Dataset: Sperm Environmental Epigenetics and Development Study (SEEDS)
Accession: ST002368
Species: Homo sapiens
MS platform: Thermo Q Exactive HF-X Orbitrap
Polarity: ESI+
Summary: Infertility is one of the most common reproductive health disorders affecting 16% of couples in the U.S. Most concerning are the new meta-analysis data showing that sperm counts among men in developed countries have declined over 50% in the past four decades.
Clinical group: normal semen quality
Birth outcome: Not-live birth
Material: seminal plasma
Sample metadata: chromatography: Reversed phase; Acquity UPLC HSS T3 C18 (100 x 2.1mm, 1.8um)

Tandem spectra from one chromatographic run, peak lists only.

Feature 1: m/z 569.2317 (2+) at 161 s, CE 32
m/z: 110.071 164.118 209.140 237.135 253.093 452.681 516.709 560.720 569.232 901.325
norm. int.: 100.00 13.62 34.96 21.08 8.81 10.42 11.40 8.16 69.53 7.83

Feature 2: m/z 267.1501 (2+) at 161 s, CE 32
m/z: 72.081 84.044 110.071 129.103 136.062 156.077 176.083 183.113 221.103 249.098
norm. int.: 29.17 55.57 100.00 46.70 94.78 50.34 30.62 50.15 65.48 93.80

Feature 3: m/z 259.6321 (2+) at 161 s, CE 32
m/z: 70.065 72.081 84.045 85.029 88.039 127.087 152.072 187.108 286.151 304.161
norm. int.: 28.86 34.28 19.56 19.38 36.67 27.86 20.04 78.12 21.33 100.00

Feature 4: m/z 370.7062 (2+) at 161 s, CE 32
m/z: 86.097 87.056 110.071 129.102 155.093 249.098 266.125 314.166 362.193 370.706
norm. int.: 31.47 13.85 100.00 24.08 18.26 12.23 21.45 17.47 12.33 87.84

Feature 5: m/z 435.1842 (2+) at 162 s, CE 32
m/z: 84.045 102.055 124.039 129.102 141.066 159.077 187.071 324.079 435.183 683.295
norm. int.: 12.14 21.03 11.80 14.21 35.69 37.82 19.82 15.05 100.00 20.19

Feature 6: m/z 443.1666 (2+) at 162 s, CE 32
m/z: 141.066 159.076 226.103 283.617 284.109 292.622 350.135 376.648 385.654 443.167
norm. int.: 14.22 12.92 15.28 18.16 11.03 14.39 21.84 25.29 15.94 100.00

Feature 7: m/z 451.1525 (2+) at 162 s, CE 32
m/z: 84.045 84.081 102.055 129.103 141.066 159.076 187.072 384.634 442.141 451.154
norm. int.: 31.52 46.04 37.21 31.35 59.77 78.91 57.08 37.08 33.15 100.00

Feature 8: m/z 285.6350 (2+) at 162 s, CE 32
m/z: 60.056 70.065 110.071 112.087 156.077 241.130 262.633 285.635 387.199 415.194
norm. int.: 9.19 21.62 100.00 9.21 50.78 12.31 12.47 89.36 19.63 17.03

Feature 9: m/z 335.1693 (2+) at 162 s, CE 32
m/z: 72.081 110.071 156.077 239.151 241.130 256.176 312.167 335.170 486.267 514.263
norm. int.: 21.80 70.95 39.62 17.37 5.26 5.72 14.03 100.00 10.10 10.02

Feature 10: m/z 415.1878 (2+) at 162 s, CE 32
m/z: 72.081 84.044 84.081 129.102 141.066 159.077 240.135 262.140 406.676 415.188
norm. int.: 40.67 35.94 43.51 100.00 31.76 38.28 29.71 30.98 25.68 39.06

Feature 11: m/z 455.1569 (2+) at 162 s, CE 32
m/z: 84.044 84.081 129.103 405.142 410.129 419.136 419.636 428.141 428.640 437.146
norm. int.: 15.27 24.76 16.75 14.94 36.82 100.00 42.80 52.83 24.30 20.75

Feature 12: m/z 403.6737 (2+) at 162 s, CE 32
m/z: 110.071 156.077 187.108 335.144 335.641 346.160 403.674 532.278 647.297 784.370
norm. int.: 16.74 10.86 10.39 25.22 4.79 12.29 100.00 4.71 11.13 6.38

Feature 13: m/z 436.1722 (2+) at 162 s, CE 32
m/z: 84.045 84.081 102.055 124.039 129.102 141.066 159.076 187.072 418.166 684.300
norm. int.: 35.84 28.06 48.41 25.81 46.86 92.29 100.00 57.74 26.08 44.22

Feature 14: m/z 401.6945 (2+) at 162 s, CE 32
m/z: 72.081 84.045 84.081 102.055 110.071 129.102 141.066 240.134 355.159 356.168
norm. int.: 100.00 58.30 74.41 38.84 35.64 86.04 32.28 32.03 30.57 29.79

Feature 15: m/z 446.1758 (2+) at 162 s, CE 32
m/z: 84.045 84.081 110.071 324.081 419.135 419.634 435.236 446.175 568.273 869.371
norm. int.: 11.53 15.62 16.86 18.12 17.58 10.88 13.39 100.00 22.46 11.52

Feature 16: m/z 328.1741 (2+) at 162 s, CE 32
m/z: 84.044 84.081 102.056 110.071 129.103 156.077 254.649 269.160 319.169 319.668
norm. int.: 35.79 19.35 13.39 53.47 39.58 67.33 5.91 7.76 100.00 27.25

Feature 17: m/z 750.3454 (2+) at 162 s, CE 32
m/z: 110.071 129.103 147.078 215.102 253.092 555.113 643.298 741.835 750.348 985.501
norm. int.: 9.79 3.44 2.87 4.55 2.99 3.58 10.44 2.87 100.00 3.80

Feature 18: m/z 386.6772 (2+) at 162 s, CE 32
m/z: 72.081 84.044 84.081 129.102 239.150 240.135 262.140 337.150 355.161 373.172
norm. int.: 69.53 36.72 33.50 100.00 20.53 31.37 33.94 28.96 52.10 41.77

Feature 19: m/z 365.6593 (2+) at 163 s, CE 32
m/z: 70.029 70.065 87.055 116.071 185.055 230.077 501.234 598.224 615.256 616.246
norm. int.: 44.58 100.00 16.80 79.39 14.62 13.27 29.39 10.11 13.16 11.13

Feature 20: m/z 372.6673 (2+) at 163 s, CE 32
m/z: 70.065 83.060 84.044 84.081 116.070 128.082 129.102 222.124 239.150 240.134
norm. int.: 10.51 14.06 6.03 18.87 6.93 6.28 100.00 11.38 25.15 40.50

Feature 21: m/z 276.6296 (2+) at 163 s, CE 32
m/z: 84.044 86.096 110.071 132.102 210.112 212.128 228.123 230.139 258.134 276.630
norm. int.: 32.72 40.18 66.85 36.79 29.46 34.25 27.54 97.44 100.00 51.42

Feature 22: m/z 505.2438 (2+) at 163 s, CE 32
m/z: 110.072 129.102 159.076 270.108 404.218 431.276 483.250 483.752 505.244 568.333
norm. int.: 15.97 6.27 15.84 6.94 6.51 7.86 100.00 41.36 15.09 8.94

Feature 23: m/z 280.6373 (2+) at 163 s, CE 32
m/z: 84.044 102.055 120.081 175.120 265.019 280.637 283.031 299.062 304.162 433.203
norm. int.: 40.65 7.65 9.22 13.48 7.18 11.21 16.09 100.00 13.87 20.30

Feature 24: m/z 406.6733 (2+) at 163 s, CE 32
m/z: 72.081 84.044 84.081 102.055 110.072 120.081 129.102 397.669 398.168 406.674
norm. int.: 46.70 63.28 44.24 32.81 54.39 36.28 86.57 86.91 34.81 100.00

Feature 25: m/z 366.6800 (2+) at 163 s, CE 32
m/z: 70.065 72.081 84.044 102.055 129.102 141.066 159.077 187.071 258.145 546.288
norm. int.: 37.48 32.89 30.91 37.92 28.56 75.29 100.00 46.73 29.69 44.87

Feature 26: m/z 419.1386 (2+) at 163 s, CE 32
m/z: 84.045 110.071 112.087 156.077 180.995 223.116 295.050 367.636 425.124 597.215
norm. int.: 8.74 100.00 11.76 18.92 10.62 8.00 7.41 11.97 14.09 15.93

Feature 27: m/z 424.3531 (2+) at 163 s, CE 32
m/z: 72.081 84.045 102.056 129.102 141.066 159.076 187.071 262.141 373.174 661.307
norm. int.: 31.05 37.60 36.65 58.79 80.42 100.00 61.28 28.10 21.53 24.34

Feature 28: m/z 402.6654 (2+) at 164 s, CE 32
m/z: 58.232 72.081 80.784 84.045 105.894 110.072 167.393 222.098 302.796
norm. int.: 47.32 62.78 41.67 54.81 40.05 100.00 39.79 43.72 63.36

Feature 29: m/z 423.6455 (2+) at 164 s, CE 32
m/z: 72.081 84.045 102.055 124.040 129.103 141.066 159.076 187.072 262.138 661.312
norm. int.: 22.12 25.17 28.22 21.97 35.72 54.79 100.00 63.72 20.28 55.71

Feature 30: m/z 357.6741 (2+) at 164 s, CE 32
m/z: 70.029 70.065 72.081 84.044 84.081 110.071 116.070 129.102 136.076 477.731
norm. int.: 65.28 44.04 26.86 19.98 43.75 100.00 24.85 73.58 16.09 23.75
